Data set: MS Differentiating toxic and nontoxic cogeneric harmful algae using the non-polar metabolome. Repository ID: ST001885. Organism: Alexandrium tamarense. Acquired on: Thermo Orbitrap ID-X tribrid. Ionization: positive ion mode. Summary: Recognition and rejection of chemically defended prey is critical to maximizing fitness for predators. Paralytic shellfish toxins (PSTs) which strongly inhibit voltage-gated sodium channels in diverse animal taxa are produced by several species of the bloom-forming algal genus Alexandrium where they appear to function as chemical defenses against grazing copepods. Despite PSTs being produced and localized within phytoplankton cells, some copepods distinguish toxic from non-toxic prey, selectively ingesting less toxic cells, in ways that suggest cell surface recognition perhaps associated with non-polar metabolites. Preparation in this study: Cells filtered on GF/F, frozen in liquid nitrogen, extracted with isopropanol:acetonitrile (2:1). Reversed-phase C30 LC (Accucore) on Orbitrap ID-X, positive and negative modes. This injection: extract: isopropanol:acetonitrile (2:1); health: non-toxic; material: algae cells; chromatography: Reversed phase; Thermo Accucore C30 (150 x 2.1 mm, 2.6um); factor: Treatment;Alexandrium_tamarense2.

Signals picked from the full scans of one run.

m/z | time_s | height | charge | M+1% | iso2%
839.747 | 552 | 8.4e5 | 1 | 53 | -
413.266 | 552 | 1.6e6 | 1 | 28 | -
1059.835 | 552 | 6.4e5 | 1 | 90 | 33
888.838 | 553 | 1.8e6 | 1 | 66 | 24
1500.253 | 554 | 9.6e5 | 1 | 122 | 72
761.621 | 554 | 6.6e5 | 1 | 61 | 15
954.849 | 555 | 2.0e6 | 1 | 67 | -
1249.011 | 555 | 6.1e5 | 1 | 81 | 40
1622.405 | 556 | 6.7e5 | 1 | 105 | 79
1617.449 | 557 | 1.6e6 | 1 | 135 | 79
928.833 | 557 | 4.5e6 | 1 | 65 | 21
906.849 | 557 | 1.6e6 | 1 | 74 | 24
808.776 | 557 | 1.4e6 | 1 | 53 | 15
1744.557 | 557 | 1.4e6 | 1 | 128 | 76
934.880 | 557 | 1.2e6 | 1 | 71 | -
910.822 | 557 | 8.8e5 | 1 | 77 | -
951.760 | 557 | 5.7e5 | 1 | 73 | -
1125.981 | 558 | 8.4e5 | - | - | -
1160.003 | 558 | 6.4e5 | 1 | 45 | -
1718.541 | 558 | 5.7e5 | 1 | 95 | 56
1080.896 | 558 | 2.5e6 | 1 | 75 | 31
1713.585 | 558 | 1.6e6 | 1 | 113 | 68
920.864 | 558 | 7.2e5 | 1 | 82 | -
891.527 | 558 | 7.0e5 | 1 | 63 | -
922.880 | 559 | 4.0e6 | 1 | 60 | 20
936.896 | 559 | 2.5e6 | 1 | 61 | 20
1032.911 | 559 | 2.4e6 | 1 | 71 | 33
857.757 | 559 | 2.1e6 | 1 | 59 | 18
1159.000 | 559 | 6.7e5 | - | - | -
1076.973 | 560 | 2.0e6 | 1 | 64 | 26
806.796 | 560 | 1.9e6 | 1 | 49 | 13
876.875 | 560 | 1.2e6 | 1 | 55 | -
1074.963 | 560 | 1.1e6 | 1 | 89 | -
1712.302 | 560 | 6.6e5 | 1 | 85 | 63
1053.903 | 560 | 5.9e5 | 1 | 61 | 27
794.681 | 560 | 4.5e6 | 1 | 55 | 14
1148.979 | 560 | 3.1e6 | 1 | 81 | -
1048.948 | 560 | 2.4e6 | 1 | 66 | -
1090.989 | 560 | 1.1e6 | 1 | 84 | -
938.854 | 560 | 1.0e6 | 1 | 55 | -
1153.935 | 560 | 7.4e5 | - | - | -
1011.850 | 560 | 5.9e5 | 1 | 71 | -
890.890 | 560 | 5.9e5 | 1 | 76 | -
974.911 | 561 | 2.1e6 | 1 | 67 | 25
988.927 | 561 | 1.7e6 | 1 | 74 | 21
962.854 | 561 | 1.2e6 | 1 | 77 | 25
706.650 | 561 | 1.2e6 | 1 | 52 | 17
909.788 | 561 | 2.0e6 | 1 | 50 | 24
1395.266 | 561 | 1.5e6 | 1 | 113 | 65
956.855 | 561 | 7.4e5 | - | - | -
1251.026 | 561 | 7.2e5 | 1 | 76 | -
1184.958 | 562 | 3.1e6 | 1 | 95 | 40
1174.995 | 562 | 1.5e6 | - | - | -
1127.919 | 562 | 1.4e6 | 1 | 76 | -
1207.057 | 562 | 6.6e5 | 1 | 97 | -
1193.042 | 563 | 8.3e5 | 1 | 80 | -
1105.935 | 563 | 5.6e5 | 1 | 77 | 51
1100.979 | 563 | 2.6e6 | 1 | 79 | 29
1185.016 | 563 | 9.6e5 | 1 | 76 | 36
750.559 | 563 | 5.8e5 | - | - | -
1175.998 | 564 | 1.0e6 | - | - | -
1129.934 | 564 | 2.0e6 | 1 | 77 | 24
1195.057 | 564 | 1.5e6 | 1 | 91 | 33
1006.880 | 565 | 4.5e6 | 1 | 75 | 23
1072.948 | 565 | 2.5e6 | 1 | 74 | -
1209.073 | 565 | 1.1e6 | 1 | 95 | 39
935.804 | 565 | 1.1e6 | 1 | 69 | -
985.820 | 565 | 9.5e5 | 1 | 74 | 32
892.833 | 565 | 8.7e5 | 1 | 61 | 22
1010.948 | 565 | 7.1e5 | 1 | 83 | 28
1177.010 | 565 | 4.3e6 | 1 | 86 | 34
1098.964 | 565 | 2.7e6 | 1 | 76 | -
906.885 | 565 | 1.9e6 | 1 | 60 | 23
1050.943 | 565 | 1.3e6 | 1 | 89 | -
841.762 | 565 | 1.1e6 | 1 | 61 | 23
1203.026 | 565 | 1.0e6 | 1 | 97 | 39
1064.958 | 565 | 9.5e5 | 1 | 80 | 27
1181.966 | 565 | 6.2e5 | 1 | 83 | 39
954.849 | 566 | 4.1e6 | 1 | 65 | 15
1000.927 | 566 | 2.1e6 | 1 | 62 | 27
1014.943 | 566 | 1.6e6 | 1 | 58 | 31
920.901 | 566 | 1.5e6 | 1 | 70 | 27
974.948 | 566 | 1.2e6 | 1 | 64 | 19
313.274 | 566 | 6.8e5 | 1 | 18 | -
895.809 | 566 | 5.8e5 | 1 | 66 | 30
1247.089 | 566 | 5.7e5 | 1 | 75 | -
880.869 | 566 | 1.9e6 | 1 | 61 | 24
894.885 | 566 | 1.7e6 | 1 | 62 | 21
934.916 | 566 | 1.4e6 | 1 | 83 | 27
960.932 | 566 | 1.4e6 | 1 | 76 | 25
815.747 | 566 | 1.2e6 | 1 | 57 | 21
948.932 | 566 | 1.2e6 | 1 | 62 | 22
537.524 | 566 | 8.2e5 | 1 | 39 | -
1235.089 | 567 | 1.1e6 | 1 | 78 | 36
458.420 | 567 | 9.8e5 | - | - | -
1303.058 | 567 | 6.4e5 | 1 | 91 | 45
869.794 | 567 | 6.2e5 | 1 | 51 | -
793.765 | 567 | 5.5e5 | 1 | 50 | -
1155.950 | 568 | 1.6e6 | 1 | 89 | 38
1221.073 | 568 | 1.3e6 | 1 | 79 | 40
1201.010 | 568 | 8.5e5 | 1 | 87 | -
1126.994 | 569 | 2.2e6 | 1 | 83 | -
1050.964 | 569 | 8.8e5 | 1 | 61 | 27
911.804 | 570 | 4.0e6 | 1 | 68 | 26
1795.663 | 570 | 1.5e6 | 1 | 134 | 93
1026.943 | 570 | 7.5e5 | 1 | 68 | -
962.911 | 570 | 7.0e5 | 1 | 72 | -
1081.935 | 570 | 6.2e5 | 1 | 78 | 26
1107.950 | 570 | 6.1e5 | 1 | 73 | 39
1076.979 | 570 | 4.3e6 | 1 | 70 | -
1102.995 | 570 | 3.6e6 | 1 | 86 | 33
806.796 | 570 | 3.1e6 | 1 | 53 | 18
1048.948 | 570 | 1.3e6 | 1 | 78 | -
1022.932 | 570 | 1.2e6 | 1 | 74 | 28
1034.926 | 570 | 1.1e6 | 1 | 72 | 31
938.854 | 570 | 6.4e5 | 1 | 63 | -
934.880 | 570 | 6.3e5 | 1 | 63 | -
1074.964 | 571 | 1.1e6 | 1 | 68 | -
1173.073 | 571 | 7.7e5 | 1 | 54 | -
1147.058 | 571 | 7.7e5 | 1 | 77 | 32
950.911 | 571 | 2.4e6 | 1 | 68 | 25
964.927 | 571 | 1.9e6 | 1 | 61 | 22
885.788 | 571 | 8.3e5 | 1 | 70 | 25
1319.234 | 572 | 4.4e6 | 1 | 104 | 53
982.880 | 572 | 4.0e6 | 1 | 76 | 25
371.316 | 572 | 1.8e6 | - | - | -
1359.266 | 572 | 1.5e6 | 1 | 119 | 57
1421.282 | 572 | 6.7e5 | 1 | 124 | 83
1016.958 | 572 | 6.5e5 | 1 | 82 | -
770.681 | 573 | 2.7e6 | 1 | 67 | 16
1129.010 | 573 | 2.5e6 | 1 | 79 | 32
1179.025 | 573 | 1.8e6 | 1 | 105 | 39
279.159 | 573 | 1.5e6 | 1 | 18 | -
1307.234 | 573 | 1.1e6 | 1 | 96 | 48
668.634 | 573 | 9.1e5 | 1 | 56 | 16
1002.942 | 573 | 9.1e5 | 1 | 73 | -
1205.041 | 573 | 5.9e5 | 1 | 101 | 42
836.728 | 573 | 4.6e6 | 1 | 68 | 18
1293.219 | 573 | 3.2e6 | 1 | 86 | 45
369.352 | 573 | 1.6e6 | 1 | 27 | -
1333.250 | 573 | 9.3e5 | 1 | 98 | 50
338.342 | 573 | 9.2e5 | - | - | -
1100.979 | 574 | 3.7e6 | 1 | 79 | -
1917.803 | 574 | 7.8e5 | 1 | 94 | 80
1267.203 | 574 | 1.5e6 | 1 | 87 | 46
1078.974 | 575 | 3.4e6 | 1 | 67 | 30
984.895 | 575 | 2.6e6 | 1 | 61 | 18
968.901 | 575 | 7.3e5 | 1 | 70 | 27
1105.993 | 575 | 6.8e5 | 1 | 28 | -
1119.005 | 575 | 6.5e5 | 1 | 76 | 37
1028.958 | 575 | 3.8e6 | 1 | 61 | 30
1042.973 | 575 | 2.8e6 | 1 | 67 | 31
1092.989 | 575 | 2.3e6 | 1 | 92 | 38
1013.851 | 575 | 2.1e6 | 1 | 65 | 26
963.835 | 575 | 1.9e6 | 1 | 70 | 19
1060.927 | 576 | 7.7e5 | 1 | 82 | 27
892.869 | 576 | 2.5e6 | 1 | 63 | 19
908.901 | 576 | 1.2e6 | 1 | 65 | 18
922.916 | 576 | 8.7e5 | 1 | 72 | 21
843.778 | 576 | 5.6e5 | 1 | 65 | 18
1175.089 | 577 | 6.4e5 | 1 | 85 | 41
1079.998 | 577 | 6.1e5 | 1 | 32 | -
1105.010 | 577 | 3.1e6 | 1 | 89 | 35
1201.104 | 577 | 6.5e5 | 1 | 77 | 35
1135.981 | 577 | 5.7e5 | 1 | 80 | 37
1131.026 | 578 | 3.5e6 | 1 | 85 | 37
1076.979 | 578 | 2.3e6 | 1 | 70 | 24
886.838 | 578 | 1.8e6 | 1 | 58 | 19
1050.964 | 578 | 1.0e6 | 1 | 73 | 28
1084.984 | 579 | 6.3e5 | 1 | 77 | 45
1102.995 | 579 | 1.1e6 | 1 | 80 | -
1004.958 | 580 | 3.9e6 | 1 | 68 | 24
1018.974 | 580 | 2.8e6 | 1 | 85 | 30
939.835 | 580 | 2.4e6 | 1 | 64 | 24
978.942 | 580 | 1.5e6 | 1 | 73 | 28
992.958 | 580 | 1.1e6 | 1 | 69 | 29
913.820 | 580 | 6.6e5 | 1 | 77 | 24
1111.000 | 580 | 5.6e5 | 1 | 81 | 41
1241.021 | 581 | 1.4e6 | 1 | 109 | 48
965.851 | 581 | 7.4e5 | 1 | 70 | 29
994.916 | 581 | 6.8e5 | 1 | 85 | 30
1030.974 | 581 | 1.1e6 | 1 | 71 | 28
1044.989 | 581 | 9.1e5 | 1 | 64 | 26
1408.284 | 582 | 5.6e5 | 1 | 92 | 48
1403.328 | 583 | 3.8e6 | 1 | 102 | 60
996.932 | 584 | 3.2e6 | 1 | 71 | 27
1036.927 | 584 | 9.4e5 | 1 | 81 | 30
986.911 | 584 | 9.1e5 | 1 | 74 | 24
1377.313 | 584 | 2.4e6 | 1 | 107 | 55
1360.286 | 584 | 7.3e5 | 1 | 83 | 47
1133.042 | 585 | 2.1e6 | 1 | 72 | 30
1088.958 | 585 | 1.6e6 | 1 | 81 | 34
1334.270 | 585 | 1.4e6 | 1 | 98 | 51
1351.297 | 585 | 1.2e6 | 1 | 101 | 45
920.901 | 585 | 9.3e5 | 1 | 68 | 24
866.854 | 586 | 3.1e6 | 1 | 58 | 18
1105.010 | 586 | 1.8e6 | 1 | 81 | 25
448.327 | 586 | 6.1e5 | - | - | -
1090.989 | 587 | 7.8e5 | 1 | 87 | 41
1261.120 | 587 | 7.5e5 | 1 | 98 | 52
